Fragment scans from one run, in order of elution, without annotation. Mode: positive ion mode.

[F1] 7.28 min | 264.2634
262.145 23
248.133 21
247.842 20
245.928 24
243.937 18
242.880 13
240.039 15
225.060 20
220.935 21
217.924 19
213.932 19
195.902 19
185.126 21
185.042 18
184.133 15
184.020 19
180.949 22
153.069 30
152.069 100
137.046 62
135.050 16
134.940 18
120.043 23
114.998 15

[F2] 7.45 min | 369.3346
367.224 100
367.171 11
367.023 12
358.083 11
351.351 11
349.216 14
345.221 14
334.854 11
331.110 12
329.139 13
328.904 12
323.924 12
322.899 13
321.097 11
315.193 16
313.129 13
310.988 14
310.171 18
304.883 15
291.752 12
289.113 16
258.254 14
246.083 12
223.057 11
220.934 15
210.182 14
175.819 14

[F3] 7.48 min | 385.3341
383.216 14
368.228 9
367.223 23
356.199 8
355.174 8
350.377 4
349.875 4
345.245 5
342.959 5
341.205 5
340.193 13
339.191 100
328.200 5
327.184 6
316.190 5
315.695 4
315.192 9
313.180 9
309.179 5
298.188 22
297.183 12
284.136 4
281.182 5
274.146 4
271.157 5
269.157 7
260.141 5
258.151 9
257.150 30
256.153 4
241.110 6
218.123 6
217.115 7
214.130 4
187.110 4
178.092 7

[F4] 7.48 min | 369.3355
367.226 100
367.139 17
350.269 34
331.925 31
331.229 35
326.213 24
267.095 27
224.176 24
214.911 25
208.862 36
197.109 25
158.955 28
149.033 34

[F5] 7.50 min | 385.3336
383.271 8
383.217 30
369.284 8
367.223 24
341.187 9
340.192 32
339.265 7
339.192 100
327.191 10
325.215 7
322.769 7
313.859 9
299.195 10
298.189 17
297.177 15
296.871 7
295.162 8
290.145 10
275.128 7
273.144 14
261.145 7
258.155 10
257.152 7
251.158 9
248.124 7
244.152 7
235.127 8
233.157 8
219.119 7
217.120 8
207.094 8
206.091 8
204.108 11
181.081 15
178.096 11
110.033 7

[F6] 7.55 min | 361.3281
359.224 14
345.919 6
343.223 7
340.198 6
328.202 7
319.873 6
316.203 9
315.193 24
291.195 9
275.193 14
274.190 100
273.182 6
252.910 6
237.139 8
236.132 6
235.130 97
234.982 7
234.158 12
233.151 9
232.143 11
226.948 16
207.144 8
207.101 6
195.132 6
195.095 6
181.124 7
180.113 6
167.072 7
166.088 7
165.105 6
158.962 6
147.959 7
138.036 6
128.829 7
113.094 6
110.034 10

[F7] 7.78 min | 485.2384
482.325 75
476.086 56
474.797 54
467.337 78
463.764 63
460.132 56
450.302 88
444.492 57
443.301 72
434.263 77
424.185 57
402.255 59
398.833 62
394.809 57
387.813 56
380.040 93
372.266 54
370.240 54
361.243 54
348.214 54
345.149 56
335.861 59
333.113 84
327.989 66
324.875 66
316.850 84
298.172 68
288.925 100
266.163 71
258.271 60
243.144 69
232.936 74
229.139 57
219.862 59
193.082 59
185.023 60

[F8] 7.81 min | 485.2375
483.302 59
473.138 44
449.314 43
448.125 46
442.210 52
440.845 43
432.477 73
431.935 44
431.178 43
430.951 42
430.790 53
425.038 46
423.952 54
419.203 51
418.880 100
393.856 44
392.885 42
385.230 42
379.396 48
370.199 48
369.238 65
356.060 42
343.229 44
342.131 57
332.822 44
311.056 43
308.838 66
288.923 73
250.037 63
220.932 48
217.009 48
211.242 60
201.954 56
190.117 54
187.037 48

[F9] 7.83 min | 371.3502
369.276 100
369.239 55
369.107 19
367.820 21
367.247 22
361.904 24
355.066 22
354.206 20
352.863 21
342.973 23
342.925 24
342.174 22
337.383 21
335.123 23
332.124 23
314.875 23
313.175 27
310.209 24
304.889 23
301.196 19
295.223 19
291.151 21
283.214 22
283.050 28
275.282 31
267.007 22
249.916 22
220.934 25
197.040 28
158.973 24
137.843 23
133.065 24
71.048 20

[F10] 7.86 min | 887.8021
871.578 5
870.563 12
869.558 14
829.879 3
798.756 3
612.262 4
611.276 7
610.267 18
609.271 65
608.259 16
594.262 3
593.263 16
592.261 49
591.258 100
590.247 4
590.160 3
564.278 3
560.233 5
559.231 19
558.224 6
550.246 6
549.247 22
548.244 9
536.244 4
533.242 4
532.240 16
531.232 21
521.227 3
515.246 8
513.222 3
503.241 6
492.235 3
487.219 5
484.212 3
452.218 3
306.878 3

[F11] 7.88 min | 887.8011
872.578 7
871.559 9
870.551 13
869.559 15
699.178 3
611.282 5
610.269 22
609.270 52
608.261 21
607.251 3
594.261 6
593.263 9
592.261 36
591.258 100
590.252 7
577.289 3
577.237 3
575.266 4
560.232 5
559.231 17
550.256 6
549.247 19
548.238 10
536.250 5
532.238 11
531.235 20
523.259 4
522.494 3
521.261 3
515.238 6
504.244 4
503.238 7
493.257 3
476.240 4
475.211 5
377.785 3

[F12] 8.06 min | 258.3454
256.297 19
256.260 100
256.112 12
256.067 14
243.051 16
241.140 14
240.265 29
230.146 13
219.944 15
219.095 14
217.143 16
217.078 16
216.925 13
214.912 17
209.046 14
205.079 15
197.129 13
195.949 14
195.214 15
191.062 14
189.163 13
179.136 12
175.929 14
169.027 16
165.162 14
156.005 15
150.848 16
144.057 20
129.979 15
123.037 13
121.012 20
78.955 19

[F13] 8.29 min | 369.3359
367.223 68
367.045 100
366.843 53
349.301 50
335.076 67
326.263 64
322.905 53
313.175 51
311.237 56
304.278 56
293.277 62
289.200 60
286.901 50
286.240 56
285.877 61
284.875 49
281.803 51
271.026 78
257.138 58
256.058 49
254.204 53
247.287 62
247.143 53
242.958 64
223.197 61
220.931 54
198.952 53
190.919 50
187.145 50
176.064 65
172.055 74
137.098 67
119.076 65
115.982 67
101.949 65

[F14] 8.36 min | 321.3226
319.259 48
319.216 100
319.181 57
318.996 48
305.175 52
301.173 47
300.907 48
299.906 55
279.246 70
279.100 47
277.692 45
277.217 66
264.882 62
257.187 62
252.017 45
244.027 55
243.123 53
242.131 45
229.196 48
226.956 51
223.001 45
214.191 62
208.940 51
193.117 49
185.985 53
179.133 49
173.130 64
168.107 52
167.921 49
125.090 52
119.999 49
119.081 73

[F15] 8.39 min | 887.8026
871.560 3
870.562 17
869.557 13
827.208 2
738.492 2
612.268 3
611.276 6
610.268 24
609.268 56
608.264 16
593.265 10
592.260 42
591.259 100
590.247 3
580.224 3
576.252 2
575.272 2
561.233 4
560.236 8
559.231 28
558.227 4
550.251 12
549.247 15
548.238 10
541.220 2
536.242 3
532.241 8
531.238 27
521.255 3
518.220 2
515.240 6
513.228 7
503.240 7
485.244 2
484.220 3
459.222 2

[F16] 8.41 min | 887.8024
872.570 3
871.565 5
870.564 11
869.557 19
747.895 3
611.270 4
610.272 26
609.269 72
608.259 22
594.260 4
593.266 10
592.262 43
591.258 100
590.251 5
563.256 2
560.240 8
559.232 21
558.219 3
551.260 4
550.249 12
549.245 22
548.242 11
540.022 2
537.244 3
536.241 4
533.243 6
532.241 10
531.237 27
515.242 5
513.219 3
504.253 3
503.242 4
484.653 2
459.206 3
448.219 2
226.950 4

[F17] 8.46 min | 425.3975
423.273 18
423.140 16
399.230 18
397.300 16
394.409 21
385.863 15
384.234 20
376.846 15
371.260 21
369.236 15
363.919 17
357.248 17
354.324 15
349.232 19
338.899 16
320.883 17
317.211 15
310.210 18
304.866 16
300.141 19
294.926 19
289.922 28
288.920 84
276.957 17
276.933 15
267.171 15
263.094 18
258.222 20
235.125 16
226.945 100
221.083 21
220.934 36
200.052 16
185.850 16
177.168 20
135.054 16

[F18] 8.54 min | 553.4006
551.656 56
550.385 55
550.250 54
550.175 56
537.620 65
535.388 83
528.420 62
511.025 65
509.407 72
490.842 61
489.348 58
487.817 55
482.819 58
477.181 69
464.821 63
460.781 56
452.466 52
440.961 61
422.878 76
418.886 58
417.875 58
399.461 52
396.261 66
358.924 51
290.883 61
288.917 97
261.150 56
235.132 100
226.951 69
216.918 58
207.129 51
192.068 70
178.072 51
133.083 61
121.063 51
90.977 66

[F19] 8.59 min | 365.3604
363.073 6
362.913 7
360.240 7
348.264 12
347.253 16
338.928 6
327.258 7
323.291 9
316.850 6
312.363 8
308.953 6
299.166 7
291.187 10
279.124 6
273.141 7
269.897 6
265.174 6
264.163 22
263.160 100
249.182 6
238.147 9
237.183 6
226.950 18
222.158 17
207.103 8
196.100 7
192.894 6
167.074 8
158.961 12
149.096 10
141.007 6
137.095 7
123.038 6
109.025 7
71.013 7
58.062 7

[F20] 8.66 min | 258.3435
256.299 96
256.262 100
247.171 53
240.263 52
236.981 57
227.845 51
227.157 43
219.098 58
214.917 71
209.081 58
202.984 33
199.138 70
190.883 58
189.994 42
188.018 49
178.988 49
177.987 45
175.141 54
170.926 49
162.876 51
158.018 46
135.051 47
122.918 55
93.886 66

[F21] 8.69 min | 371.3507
369.255 100
369.207 31
368.210 28
359.199 41
358.935 37
350.870 40
338.898 27
325.327 30
314.339 25
308.037 28
306.913 28
297.279 29
288.922 38
281.219 30
273.914 25
257.960 33
236.932 42
228.955 37
220.932 33
217.149 31
203.146 31
174.936 25
159.083 36
157.099 30
145.101 28
135.056 39
133.106 32
121.100 35

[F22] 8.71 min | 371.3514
369.239 100
331.197 35
327.887 41
322.861 33
320.377 36
314.180 35
313.133 33
312.689 38
306.902 35
305.172 45
304.814 45
304.157 33
291.926 35
289.039 36
288.914 81
197.126 37
180.901 58
173.143 36
135.063 38

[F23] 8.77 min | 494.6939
491.416 52
481.832 50
451.278 50
437.229 46
430.910 46
373.758 57
362.928 35
313.941 70
288.915 84
270.315 57
243.291 45
226.952 100
220.936 63
220.867 45

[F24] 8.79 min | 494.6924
492.549 22
492.496 17
481.249 18
459.299 21
428.841 19
424.885 18
416.874 17
412.760 19
400.941 26
399.245 17
395.219 20
383.851 19
381.072 22
378.841 23
367.202 19
362.931 32
356.904 51
354.900 24
306.895 27
303.068 17
301.162 18
298.918 17
288.920 100
283.171 19
273.051 18
271.331 22
270.309 18
264.933 17
242.286 19
226.951 70
203.898 19
188.102 17
158.964 33
140.961 17
140.067 18
90.973 29

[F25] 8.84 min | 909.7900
905.576 17
888.569 15
840.770 17
838.866 16
833.048 14
832.744 15
832.704 14
783.336 18
729.293 16
708.805 16
702.880 16
648.204 15
640.777 15
632.365 16
632.258 40
631.252 100
613.231 44
588.268 26
587.270 49
582.218 26
581.219 52
556.243 18
555.229 74
541.253 30
538.226 21
537.226 66
497.234 18
495.558 16
494.567 27
491.058 19
442.878 15
362.928 17
273.888 15
271.164 15
251.095 16
226.947 91

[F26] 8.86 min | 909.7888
852.794 20
830.707 19
821.726 20
821.235 24
792.740 21
771.915 22
770.849 32
635.880 20
633.252 68
632.252 44
631.253 80
613.247 58
612.249 20
600.228 19
588.272 34
582.206 21
581.212 100
571.247 25
557.915 19
556.244 25
555.980 23
555.234 52
543.247 21
539.251 20
538.456 19
538.225 39
537.227 86
511.255 51
495.585 19
495.231 19
494.579 19
431.931 21
430.919 23
362.927 24
226.948 81
158.956 19

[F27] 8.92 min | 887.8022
872.575 2
871.569 3
870.566 10
869.562 16
611.278 4
610.276 17
609.273 44
608.266 13
607.256 2
594.275 2
593.266 7
592.267 38
591.262 100
590.250 2
576.228 2
561.251 3
560.239 6
559.235 19
558.221 2
550.252 7
549.252 15
548.243 5
536.238 4
535.235 2
533.248 2
532.242 8
531.241 22
521.256 3
515.253 3
504.246 2
503.245 3
477.235 2
459.218 3
449.237 2
226.950 2

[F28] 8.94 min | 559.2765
537.013 71
528.835 53
492.866 42
450.439 66
426.239 44
425.139 42
424.891 56
407.772 56
396.810 45
393.408 42
288.922 76
277.183 51
247.135 53
226.952 46
220.933 100

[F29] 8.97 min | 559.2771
556.308 35
555.828 28
555.746 27
524.184 30
521.404 26
511.327 29
499.786 30
480.544 25
474.073 30
468.767 28
435.342 25
430.443 27
427.302 27
424.892 76
422.228 34
421.125 25
395.228 28
389.276 36
377.097 38
355.918 26
354.894 27
342.964 27
316.878 35
305.169 33
288.917 100
288.009 32
250.179 33
236.136 26
227.954 36
226.949 58
220.935 32
186.918 29
177.921 32
174.027 33
147.117 29
85.946 38

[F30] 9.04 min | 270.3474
268.299 69
268.268 73
259.138 80
244.865 65
237.180 82
235.806 100
228.233 75
223.222 67
220.101 80
217.197 73
215.145 69
193.076 69
183.955 71
174.200 73
161.139 89
158.958 78
141.090 67
133.099 76
122.053 65
100.955 71
78.977 76
72.921 78

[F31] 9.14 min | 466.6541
463.768 64
448.277 57
446.261 64
440.824 52
437.292 59
432.850 58
428.233 61
427.031 51
424.202 52
420.688 55
408.227 54
406.429 65
382.232 61
354.882 81
343.823 68
333.135 70
329.165 58
304.134 62
278.858 65
274.973 61
243.121 64
232.019 51
226.951 100
215.174 62
161.028 78
160.082 51
157.104 75
135.050 55

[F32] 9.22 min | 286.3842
284.337 3
284.293 100
283.286 2
270.837 3
259.956 2
253.222 3
250.160 3
249.046 2
245.083 3
228.128 3
223.820 3
220.930 5
207.069 2
206.903 3
196.231 3
189.166 2
184.101 2
181.148 3
178.163 3
158.958 3
148.931 2
143.175 3
127.146 3
125.006 2
113.092 2

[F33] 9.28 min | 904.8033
887.485 20
840.667 20
824.747 19
824.267 20
816.616 22
644.340 21
632.257 38
631.246 91
630.241 20
626.275 25
625.263 22
623.310 19
623.241 19
613.239 26
612.229 19
608.263 19
607.246 19
599.230 26
588.266 31
587.260 44
582.215 20
581.211 100
565.240 42
563.264 21
555.237 88
538.218 27
537.232 94
535.380 22
512.255 20
466.533 18
462.248 24
442.460 19
432.912 19
226.948 61
158.963 19
107.964 20

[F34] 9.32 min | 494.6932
492.994 23
492.326 20
492.066 30
491.326 26
469.535 19
468.329 23
460.301 21
456.130 19
455.789 21
453.790 31
431.031 21
424.900 22
424.373 20
423.343 34
395.165 22
382.297 19
381.290 92
362.925 62
356.898 24
341.422 20
340.195 20
339.223 18
336.165 21
288.924 34
280.113 21
271.319 19
270.317 18
243.277 18
242.284 21
226.949 100
219.093 21
217.150 21
184.953 23
182.837 19
140.063 24
116.019 19

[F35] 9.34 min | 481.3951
479.324 5
472.828 6
472.798 5
469.363 5
465.521 5
463.372 7
460.796 6
451.275 11
450.278 10
449.274 43
448.273 100
443.278 10
426.209 7
408.204 5
407.200 14
398.783 5
397.266 5
384.034 6
383.920 7
378.751 8
373.151 5
370.277 5
368.862 9
367.151 5
353.853 6
351.137 7
334.030 6
329.697 7
300.115 5
290.057 6
288.913 5
275.856 5
265.979 6
257.118 6
228.911 5
197.024 6

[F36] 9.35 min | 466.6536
464.259 37
463.547 47
433.304 42
432.860 54
432.296 100
420.155 49
418.282 37
417.263 29
409.231 48
392.234 80
391.669 40
391.226 78
390.264 53
389.977 49
371.193 50
370.748 37
335.159 53
332.954 49
316.809 42
307.857 43
305.236 57
294.866 37
242.291 37
205.158 51

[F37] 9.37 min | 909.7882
842.761 9
833.254 9
770.860 15
712.310 9
702.860 14
634.878 18
633.269 13
632.257 29
631.254 100
617.275 10
614.235 8
613.238 19
588.270 14
587.261 29
583.223 17
582.244 12
582.212 26
581.217 32
572.237 14
571.221 10
566.885 11
556.243 20
555.236 57
538.229 29
537.229 50
513.216 10
512.249 12
511.251 13
498.901 14
376.790 8
362.930 11
311.127 8
304.903 8
288.940 8
226.948 17
158.960 12

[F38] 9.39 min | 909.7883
849.552 10
844.721 12
834.024 11
810.194 13
776.787 10
770.859 13
702.865 14
634.878 25
632.262 56
631.252 100
614.237 32
613.247 38
599.295 13
588.261 12
587.262 53
582.223 13
581.214 58
572.246 23
569.244 11
556.242 15
555.236 94
538.371 14
538.226 66
537.225 92
530.237 12
514.232 11
513.227 17
511.248 12
498.901 16
496.217 20
494.567 24
472.283 11
467.541 13
376.944 11
362.916 14
226.950 25

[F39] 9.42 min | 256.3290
254.247 98
243.130 100
241.037 80
210.125 85
195.137 98
186.029 85
135.116 96
127.884 83
70.911 83

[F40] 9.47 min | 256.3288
254.241 52
240.154 62
235.983 55
197.096 62
195.137 88
161.134 62
159.119 77
157.084 58
131.002 91
123.080 57
98.105 100
74.981 71

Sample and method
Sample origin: Cyanobacteria
MS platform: maXis
Preparation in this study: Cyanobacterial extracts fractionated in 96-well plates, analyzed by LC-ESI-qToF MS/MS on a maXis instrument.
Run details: method: LC-ESI-qToF MS/MS, maXis
Data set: Cyanobacteria
